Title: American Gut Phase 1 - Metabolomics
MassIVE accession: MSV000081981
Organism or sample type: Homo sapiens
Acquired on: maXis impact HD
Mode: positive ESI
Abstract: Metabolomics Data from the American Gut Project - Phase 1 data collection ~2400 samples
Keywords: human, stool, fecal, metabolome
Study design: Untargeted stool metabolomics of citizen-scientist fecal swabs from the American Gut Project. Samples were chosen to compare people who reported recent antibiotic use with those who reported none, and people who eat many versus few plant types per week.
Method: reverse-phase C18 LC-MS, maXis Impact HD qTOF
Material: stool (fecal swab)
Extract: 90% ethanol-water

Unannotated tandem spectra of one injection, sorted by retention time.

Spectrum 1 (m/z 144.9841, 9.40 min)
       m/z  INTENSITY
---------------------
    85.040         70
    86.045         27
    86.060         28
   103.049         25
   104.046        134
   121.965       1000
   123.964        133
   129.027         30
   131.960        229
   133.954         21
   144.982        464

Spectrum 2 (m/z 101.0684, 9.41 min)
       m/z  INTENSITY
---------------------
   100.076        221
   100.110         41
   100.990         29
   101.070       1000

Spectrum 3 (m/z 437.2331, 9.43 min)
       m/z  INTENSITY
---------------------
    85.101         21
    98.984       1000
    99.121         24
   116.994         67
   437.237        488

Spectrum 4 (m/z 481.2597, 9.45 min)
       m/z  INTENSITY
---------------------
    89.061         33
   116.995         21
   215.098         21
   217.155         14
   221.107         17
   242.290         18
   256.167         16
   265.165         15
   283.186         18
   299.307         16
   322.965         18
   340.285         21
   419.350         18
   424.343         24
   432.374         16
   435.358         14
   437.147         18
   479.242         63
   479.323         92
   479.461         22
   479.526         26
   481.261       1000

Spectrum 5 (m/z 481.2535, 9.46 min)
       m/z  INTENSITY
---------------------
   101.071        228
   116.997        238
   121.099        188
   125.129        327
   133.083        228
   168.035        297
   194.149        178
   205.187        228
   208.007        258
   223.067        258
   228.010        168
   268.289        228
   283.173        258
   360.220        228
   419.332        258
   421.186        258
   439.115        198
   454.963        267
   460.402        188
   479.266        238
   479.324       1000
   479.463        208

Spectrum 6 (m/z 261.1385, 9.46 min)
       m/z  INTENSITY
---------------------
    90.979         86
   130.068         77
   147.067         64
   149.084         73
   160.077         80
   175.062       1000
   175.852         77
   176.064        259
   179.093         83
   196.958         57
   202.118         96
   209.893         54
   216.129         70
   235.903        176
   242.139        109
   245.823         99
   259.108        105

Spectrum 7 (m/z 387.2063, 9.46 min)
       m/z  INTENSITY
---------------------
    77.006         84
    81.073         57
   135.001         63
   157.109         75
   218.923         66
   227.021         72
   234.102         57
   245.133         78
   261.257         72
   338.901         57
   339.340         75
   371.230         99
   385.254        413
   385.301        160
   385.355        145
   385.383         72
   387.201       1000

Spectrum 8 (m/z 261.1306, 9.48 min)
       m/z  INTENSITY
---------------------
   147.066        209
   175.062        432
   176.066        127
   188.071         64
   202.087         89
   261.131       1000

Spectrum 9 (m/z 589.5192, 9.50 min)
       m/z  INTENSITY
---------------------
    81.074         82
   123.049         47
   191.903         49
   203.124         73
   231.140         67
   238.156         69
   267.946         52
   284.906         52
   288.958         71
   309.325        103
   310.315         75
   331.236         52
   336.269         71
   349.305         52
   387.075         86
   409.767         84
   443.321         49
   586.840         54
   587.079         73
   587.545       1000
   587.683         67
   589.521        469

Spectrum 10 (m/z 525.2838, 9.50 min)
       m/z  INTENSITY
---------------------
    87.042         40
   155.105         37
   189.911         44
   190.899        146
   192.904         44
   203.134         35
   208.888         44
   214.132         35
   221.026         42
   247.166         35
   268.301         44
   270.282         35
   272.238         44
   282.279         51
   322.717         38
   340.066         48
   359.140         41
   507.474         35
   522.600        205
   523.268         35
   523.607         71
   525.286       1000

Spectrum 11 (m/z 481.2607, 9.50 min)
       m/z  INTENSITY
---------------------
    98.975         34
   109.099         38
   145.083         41
   155.105         35
   155.174         38
   159.120         25
   196.113         29
   255.287         35
   284.323         31
   311.127         35
   417.298         31
   432.363         32
   447.097         25
   461.287         28
   463.472         28
   478.355         25
   478.521         30
   479.257         47
   479.319        173
   479.483         24
   479.534         38
   481.260       1000

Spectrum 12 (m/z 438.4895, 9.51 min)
       m/z  INTENSITY
---------------------
    80.974         60
    82.026         71
    90.972         76
    98.984       1000
   100.988         68
   116.991         82
   151.009         65
   166.172         54
   173.018        109
   203.097         84
   227.242         76
   239.148         52
   271.141         57
   300.130         84
   379.202         52
   384.820         95
   421.346        142
   422.358         63
   423.330         74
   436.021         52
   436.084         74
   436.235         49

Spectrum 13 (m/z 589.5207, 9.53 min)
       m/z  INTENSITY
---------------------
   104.991         65
   137.138         54
   165.023         65
   195.062         63
   204.152         58
   206.149         65
   216.918         61
   269.243         50
   309.327         63
   336.254         63
   348.333         87
   389.252         54
   393.264         63
   399.244         65
   411.271         56
   416.194         52
   586.464         71
   586.610         52
   587.410        100
   587.551       1000
   587.636         54
   589.522        840

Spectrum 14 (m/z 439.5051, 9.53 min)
       m/z  INTENSITY
---------------------
    84.051         47
    93.069         40
    98.984         42
    99.114         30
   123.078         36
   126.094         30
   133.088         36
   151.037         42
   173.009         26
   184.891         35
   191.174         23
   252.968         26
   280.161         27
   346.778         38
   395.032         24
   413.799         23
   420.180         26
   437.234       1000
   437.471         24
   439.509        326

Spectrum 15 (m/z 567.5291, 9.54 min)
       m/z  INTENSITY
---------------------
    89.064        115
   118.099        135
   121.101        129
   247.242        147
   281.293        112
   282.281       1000
   283.283        181
   299.304        198
   300.291        126
   310.315        744
   311.300        187
   322.268        124
   327.331        230
   352.797        118
   457.440        109
   475.452        376
   476.453        201
   521.491        233
   539.502        152
   565.307        141
   565.378        164
   565.559        638

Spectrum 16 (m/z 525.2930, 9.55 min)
       m/z  INTENSITY
---------------------
   136.061         28
   190.898        109
   203.181         40
   242.283         36
   245.057         31
   257.246         28
   283.251         35
   424.434         36
   461.013         31
   467.254         44
   476.297         31
   480.982         47
   504.296         31
   506.102         29
   508.562         32
   522.348         35
   522.461         44
   522.599        205
   523.289         77
   523.477         43
   523.610        152
   525.289       1000

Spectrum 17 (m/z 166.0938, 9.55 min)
       m/z  INTENSITY
---------------------
    83.061         30
   107.060         27
   109.075         25
   123.095         18
   124.055         14
   124.087        705
   125.069         35
   125.102         16
   126.053         16
   148.087         74
   150.067         21
   166.098       1000

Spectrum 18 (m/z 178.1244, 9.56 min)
       m/z  INTENSITY
---------------------
    96.043         72
   119.050        249
   148.084         57
   162.101         90
   178.122       1000

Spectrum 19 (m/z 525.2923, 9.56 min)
       m/z  INTENSITY
---------------------
   118.087         36
   148.012         50
   157.029         41
   158.127         41
   190.902        200
   191.903        112
   213.164         41
   234.217         33
   287.160         38
   298.306         47
   313.111         38
   385.809         38
   460.992         34
   482.322         36
   489.316         33
   509.412         47
   518.666         33
   522.596        166
   523.228         52
   523.437         38
   523.598        131
   525.287       1000

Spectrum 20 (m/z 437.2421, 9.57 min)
       m/z  INTENSITY
---------------------
    85.099         43
    98.984       1000
   116.997         48
   267.169         21
   354.325         23
   435.211         21
   437.236        818

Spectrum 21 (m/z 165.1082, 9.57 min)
       m/z  INTENSITY
---------------------
    83.061        125
    84.042         82
    85.046         72
   124.060         64
   124.086       1000
   125.069         88
   135.093         53
   148.087        266
   165.112        580

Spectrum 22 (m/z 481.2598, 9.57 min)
       m/z  INTENSITY
---------------------
    85.098         30
   118.998         25
   139.070         27
   148.936         27
   186.221         35
   226.949         24
   248.171         28
   263.086         26
   268.169         27
   282.297         44
   283.180         22
   286.989         23
   287.075         25
   342.174         35
   395.014         36
   413.251         27
   461.422         32
   465.387         36
   478.525         26
   479.250         39
   479.332        134
   481.260       1000

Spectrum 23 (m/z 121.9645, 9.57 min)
       m/z  INTENSITY
---------------------
   108.946        195
   121.966       1000

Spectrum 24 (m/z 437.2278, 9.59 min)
       m/z  INTENSITY
---------------------
    98.983       1000
    99.987         56
   116.994         66
   121.101         31
   127.085         33
   149.130         22
   170.203         33
   171.176         22
   239.161         26
   242.281         27
   245.773         46
   253.870         29
   254.057         30
   267.081         29
   267.176         32
   270.305         22
   291.220         23
   299.275         23
   311.294         23
   319.196         22
   421.346         28
   422.349         22

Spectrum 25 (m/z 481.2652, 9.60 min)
       m/z  INTENSITY
---------------------
   105.066         25
   147.919         39
   185.074         41
   227.181         26
   228.233         29
   241.195         18
   256.246         21
   269.252         25
   272.217         24
   293.149         21
   311.085         28
   339.287         20
   346.788         20
   373.719         29
   419.247         25
   454.870         37
   478.342         24
   478.743         54
   479.209         24
   479.268         92
   479.322        259
   481.260       1000

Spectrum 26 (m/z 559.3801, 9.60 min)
       m/z  INTENSITY
---------------------
   137.138         74
   175.127         66
   203.122         71
   213.106         60
   233.026         74
   235.214         77
   282.276         66
   320.858         66
   384.338         66
   411.277        102
   430.230         63
   461.450         60
   468.228         91
   479.000         60
   491.042        115
   515.315        104
   556.302         77
   556.385         63
   556.441        137
   556.527         71
   557.452         80
   559.379       1000

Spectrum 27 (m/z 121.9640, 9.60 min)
       m/z  INTENSITY
---------------------
    82.936        106
   104.048        133
   121.965       1000

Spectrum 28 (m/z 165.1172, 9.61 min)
       m/z  INTENSITY
---------------------
    83.059        195
   107.064         82
   121.074         49
   124.062         87
   124.086       1000
   125.071        100
   153.025         87

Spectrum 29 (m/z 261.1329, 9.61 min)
       m/z  INTENSITY
---------------------
   115.053         40
   126.024         49
   146.060         59
   160.076         25
   162.066         35
   175.059        207
   176.066         25
   189.102         45
   192.905         33
   197.004         62
   218.129         30
   225.169         35
   261.131       1000

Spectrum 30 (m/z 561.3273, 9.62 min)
       m/z  INTENSITY
---------------------
   124.087        152
   158.975         91
   190.892         76
   230.002         85
   282.277        271
   310.315        188
   342.329        115
   354.840         91
   363.335         79
   391.984         76
   406.921         73
   415.228         88
   457.277        103
   488.336         67
   515.318         97
   517.372         82
   544.574        106
   547.361         73
   559.380       1000
   559.520        590
   559.569        119
   561.325        945

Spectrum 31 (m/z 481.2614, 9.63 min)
       m/z  INTENSITY
---------------------
    82.942         24
   124.937         27
   133.092         27
   163.904         11
   241.210         23
   277.073         17
   283.178         22
   283.281         16
   312.084         17
   348.151         30
   353.796         23
   391.199         14
   392.308         14
   465.395         24
   476.982         14
   478.444         14
   478.944         19
   479.199         14
   479.239         23
   479.322        282
   479.517         30
   481.262       1000

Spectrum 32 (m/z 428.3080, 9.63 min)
       m/z  INTENSITY
---------------------
   167.070        398
   171.135        167
   189.119        222
   207.103        157
   225.074        185
   410.421        222
   412.794        250
   428.308       1000

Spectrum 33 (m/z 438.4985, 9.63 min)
       m/z  INTENSITY
---------------------
    79.053         31
    89.063         34
    98.984        144
   116.993         43
   117.089         23
   177.162         19
   187.226         16
   193.084         24
   193.160         17
   199.167         18
   227.210         34
   239.148         20
   264.257         23
   273.094         18
   282.833         23
   302.245         22
   317.201         28
   379.214         18
   421.349         33
   422.351         15
   434.106         26
   438.504       1000

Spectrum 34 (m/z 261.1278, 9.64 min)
       m/z  INTENSITY
---------------------
    90.976        198
   129.056         56
   146.063         89
   150.092         60
   156.877         51
   162.056         51
   174.053         63
   175.060        280
   188.068        114
   200.092         48
   200.199         75
   204.094         46
   205.129         77
   233.118         48
   244.123         51
   259.284         92
   261.130       1000

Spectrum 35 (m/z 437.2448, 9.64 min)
       m/z  INTENSITY
---------------------
    80.972         35
    98.985       1000
    99.117         44
   116.995         92
   157.102         44
   168.039         33
   175.147         30
   211.043         58
   227.199         30
   267.164         38
   268.991         43
   269.176         60
   314.094         38
   348.683         38
   377.223         25
   401.175         27
   419.728         44
   432.148         33
   435.225         50
   435.308         25

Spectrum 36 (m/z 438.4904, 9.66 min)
       m/z  INTENSITY
---------------------
    98.984       1000
    99.990        235
   116.994        215
   130.085        174
   137.069        141
   151.097        154
   165.090        215
   177.166        141
   213.161        201
   239.147        154
   268.170        127
   270.314        201
   271.335        221
   272.936        134
   273.102        148
   273.987        235
   391.114        134
   422.359        141
   431.815        134
   436.009        127
   436.447        134
   436.978        154

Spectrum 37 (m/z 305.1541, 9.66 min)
       m/z  INTENSITY
---------------------
    87.977         39
   113.064         63
   146.063         39
   147.013         43
   151.010         32
   168.037         46
   178.982         45
   190.017         78
   212.240         41
   242.104         39
   246.165         41
   248.085         41
   259.057         33
   291.096         33
   302.806         37
   303.133         93
   303.223         56
   303.298         37
   305.157       1000

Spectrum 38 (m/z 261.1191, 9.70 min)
       m/z  INTENSITY
---------------------
   147.067        100
   156.111        158
   161.050         97
   165.086        108
   175.063       1000
   176.068        158
   180.879         97
   182.897         66
   186.056         73
   188.076        135
   218.169         66

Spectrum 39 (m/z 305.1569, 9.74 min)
       m/z  INTENSITY
---------------------
    85.109         55
    91.056         53
   111.045         35
   113.059         43
   150.079         53
   170.030         35
   181.061         40
   184.886         47
   190.081         46
   212.238         65
   254.261         50
   287.093         26
   303.142        161
   305.158       1000

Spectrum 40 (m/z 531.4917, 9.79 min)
       m/z  INTENSITY
---------------------
   101.071         49
   139.039         33
   169.040         30
   185.021         34
   196.963         32
   210.115         34
   213.148         31
   226.948        111
   242.850         51
   280.272         39
   292.959         45
   298.079         32
   388.225         42
   431.351         31
   473.668         31
   485.272         39
   492.991         32
   529.287         31
   529.357         34
   529.582         48
   529.823         38
   531.486       1000

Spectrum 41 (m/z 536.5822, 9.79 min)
       m/z  INTENSITY
---------------------
   140.051         68
   187.078         63
   244.188         70
   282.274        149
   284.298        292
   295.145         70
   298.855         94
   299.306         70
   368.124         65
   395.006         70
   469.223         63
   477.318         60
   481.260         60
   520.613         97
   533.361         73
   533.486        104
   533.537        141
   534.402        104
   534.506        238
   534.555        133
   534.614         91
   536.580       1000

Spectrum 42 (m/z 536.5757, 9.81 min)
       m/z  INTENSITY
---------------------
    80.948         68
   100.113         62
   202.987         59
   256.267         91
   281.293         57
   282.224         51
   282.281        329
   283.284         47
   342.308         49
   342.986         76
   357.217         70
   483.387         49
   498.327         59
   520.508         51
   529.977         49
   532.488         59
   533.320        113
   533.534         68
   533.580         64
   534.504        132
   534.561        127
   536.575       1000

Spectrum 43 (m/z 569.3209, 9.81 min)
       m/z  INTENSITY
---------------------
    81.028         47
    87.045         49
    89.059         49
    95.084         50
   107.970         59
   133.086         49
   187.006         52
   233.028         97
   262.913         56
   265.253         50
   283.283         77
   300.296        111
   310.333         49
   311.305        117
   326.264         63
   430.925         49
   446.973         47
   507.414         52
   521.492         56
   566.569        151
   567.555         80
   569.319       1000

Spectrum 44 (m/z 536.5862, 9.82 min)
       m/z  INTENSITY
---------------------
    90.974        214
   144.138        206
   162.999        286
   210.130        222
   226.957        191
   228.893        238
   254.050        246
   264.272        326
   279.330        191
   281.294        572
   282.279        698
   283.299        262
   284.301        715
   300.288        206
   302.926        222
   312.344        206
   473.407        214
   480.395        246
   533.472        270
   534.432        222
   534.505       1000
   534.566        524

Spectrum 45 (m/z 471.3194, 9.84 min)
       m/z  INTENSITY
---------------------
   115.071        493
   130.022        299
   233.016        325
   304.990        273
   306.003        416
   381.022        208
   401.070        442
   426.370        467
   451.324        208
   468.323        662
   468.421        442
   468.542        481
   469.223        325
   469.318        428
   469.412        273
   469.456       1000

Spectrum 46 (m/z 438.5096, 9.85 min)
       m/z  INTENSITY
---------------------
    90.976         23
    98.985         30
   101.071         20
   104.006         16
   124.081         22
   133.083         20
   186.100         22
   211.979         21
   232.030         20
   233.016         16
   249.879         20
   254.982         29
   267.166         19
   352.873         19
   380.209         20
   388.403         23
   395.253         16
   423.336         17
   434.089         20
   434.148         19
   436.262         28
   438.505       1000

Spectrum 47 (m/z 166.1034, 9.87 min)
       m/z  INTENSITY
---------------------
    81.039         34
    83.060         38
    84.042        115
   107.060         37
   121.090         38
   124.087       1000
   125.072        116
   148.081         43
   150.067         82
   151.098         26

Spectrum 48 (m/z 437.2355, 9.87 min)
       m/z  INTENSITY
---------------------
    95.086         35
    98.983        304
   101.072         15
   104.014         25
   149.031         21
   173.016         37
   200.055         29
   234.077         19
   236.064         32
   255.060         19
   272.972         15
   301.006         18
   319.181         30
   339.216         20
   368.993         20
   379.187         19
   401.171         21
   423.449         31
   433.982         17
   434.450         35
   437.237       1000

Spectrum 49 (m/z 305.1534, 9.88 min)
       m/z  INTENSITY
---------------------
    91.059        597
   112.074        387
   147.185        387
   164.045        403
   168.042        435
   171.994        306
   212.240        435
   213.241        451
   222.970        435
   245.111        451
   256.265        645
   303.099        435
   303.145       1000

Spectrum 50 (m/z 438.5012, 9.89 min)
       m/z  INTENSITY
---------------------
    87.044         33
    98.979         41
   116.996         21
   163.148         27
   170.206         23
   179.104         18
   186.227         22
   226.951         15
   243.207         16
   257.996         17
   282.247         23
   321.285         14
   353.951         26
   371.817         22
   378.657         19
   391.898         26
   392.350         22
   394.963         14
   396.423         16
   436.353         19
   438.503       1000

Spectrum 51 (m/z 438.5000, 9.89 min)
       m/z  INTENSITY
---------------------
    87.044         15
    98.984        180
   134.996         19
   170.030         15
   177.111         16
   185.892         14
   188.911         20
   194.018         14
   204.129         17
   220.068         18
   226.871         19
   234.027         20
   255.052         16
   267.163         16
   268.175         16
   280.175         13
   297.101         19
   382.968         15
   403.189         15
   421.373         24
   436.221         19
   438.501       1000

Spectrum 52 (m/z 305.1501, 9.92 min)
       m/z  INTENSITY
---------------------
    91.052        471
    96.080        677
   113.056        500
   122.021        588
   155.967        677
   168.035        647
   190.024        912
   212.237        883
   237.068        941
   303.137       1000
   303.299        500

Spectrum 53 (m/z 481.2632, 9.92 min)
       m/z  INTENSITY
---------------------
    98.987         19
   148.937         35
   178.002         19
   178.171         28
   183.109         36
   201.127         19
   226.952         16
   299.303         22
   311.141         19
   333.094         19
   333.159         33
   349.911         30
   366.971         19
   401.024         32
   433.357         24
   470.271         23
   479.252         17
   479.327        208
   479.476         18
   479.544         47
   479.659         17
   481.261       1000

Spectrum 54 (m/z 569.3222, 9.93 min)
       m/z  INTENSITY
---------------------
   134.999         43
   138.102         52
   151.147         57
   154.070         57
   165.159         43
   177.163         45
   226.952         54
   282.279        129
   290.269         50
   296.999         45
   311.302        113
   312.298         72
   360.320         50
   450.983         50
   551.538         45
   566.014         54
   566.575        113
   567.298        111
   567.370         75
   567.513         63
   567.573         45
   569.317       1000

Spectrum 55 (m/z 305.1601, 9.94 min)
       m/z  INTENSITY
---------------------
    91.050         41
   168.045         25
   177.079         24
   190.013         25
   212.237         66
   213.234         21
   245.128         22
   263.153         36
   303.139        122
   305.156       1000

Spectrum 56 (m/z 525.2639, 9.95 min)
       m/z  INTENSITY
---------------------
    89.058        175
   115.078        219
   141.065        219
   171.033        188
   190.966        169
   229.132        188
   242.162        163
   273.185        188
   282.291        150
   311.160        169
   327.195        163
   359.008        225
   435.353        144
   463.350        238
   465.206        150
   504.508        144
   516.691        262
   519.040        175
   522.557        550
   522.594       1000
   523.253        194
   523.594        562

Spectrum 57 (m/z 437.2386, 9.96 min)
       m/z  INTENSITY
---------------------
    85.099         25
    86.031         29
    87.045         30
    98.984        451
    99.115         34
   126.013         42
   132.984         23
   175.033         30
   177.160         29
   186.217         24
   191.030         29
   223.112         24
   267.162         27
   270.983         33
   298.977         29
   300.013         26
   321.140         37
   348.174         27
   379.220         25
   399.150         24
   435.187         31
   437.237       1000

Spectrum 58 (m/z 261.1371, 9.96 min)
       m/z  INTENSITY
---------------------
    90.976        252
   129.064        224
   146.059        215
   159.072        243
   175.066       1000
   176.072        243
   191.084        215
   206.105        187
   220.132        355
   238.757        411
   259.109        215

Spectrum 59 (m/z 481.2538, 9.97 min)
       m/z  INTENSITY
---------------------
    90.975         15
    98.982         21
   101.058         26
   142.954         22
   176.063         18
   283.170         21
   311.126         19
   410.491         18
   432.373         23
   435.379         18
   446.287         21
   461.310         16
   461.778         17
   462.762         19
   476.992         18
   477.791         16
   478.454         21
   479.321        220
   479.419         15
   481.261       1000

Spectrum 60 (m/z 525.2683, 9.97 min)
       m/z  INTENSITY
---------------------
    99.082        183
   120.087        226
   121.102        218
   133.084        270
   190.909        165
   218.924        678
   253.977        235
   327.206        191
   352.805        183
   397.068        209
   399.258        174
   422.439        165
   425.314        209
   465.251        261
   468.112        165
   507.513        339
   522.559       1000
   522.602        983
   522.680        191
   523.252        226
   523.282        339
   523.581        470

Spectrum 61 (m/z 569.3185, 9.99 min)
       m/z  INTENSITY
---------------------
    81.061         37
   141.156         35
   160.074         35
   162.907         34
   178.003         35
   215.998         34
   223.199         57
   226.947         38
   265.251         60
   269.005         45
   282.307         54
   298.274         63
   311.292         74
   433.015         38
   437.184         40
   566.359         72
   566.565        117
   567.246         38
   567.288         49
   567.353         57
   567.563        112
   569.311       1000

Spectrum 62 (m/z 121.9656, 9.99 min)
       m/z  INTENSITY
---------------------
    80.940         40
   103.954         40
   113.064         32
   121.966       1000

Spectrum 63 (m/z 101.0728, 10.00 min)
       m/z  INTENSITY
---------------------
   100.075        151
   101.071       1000
   101.105         64
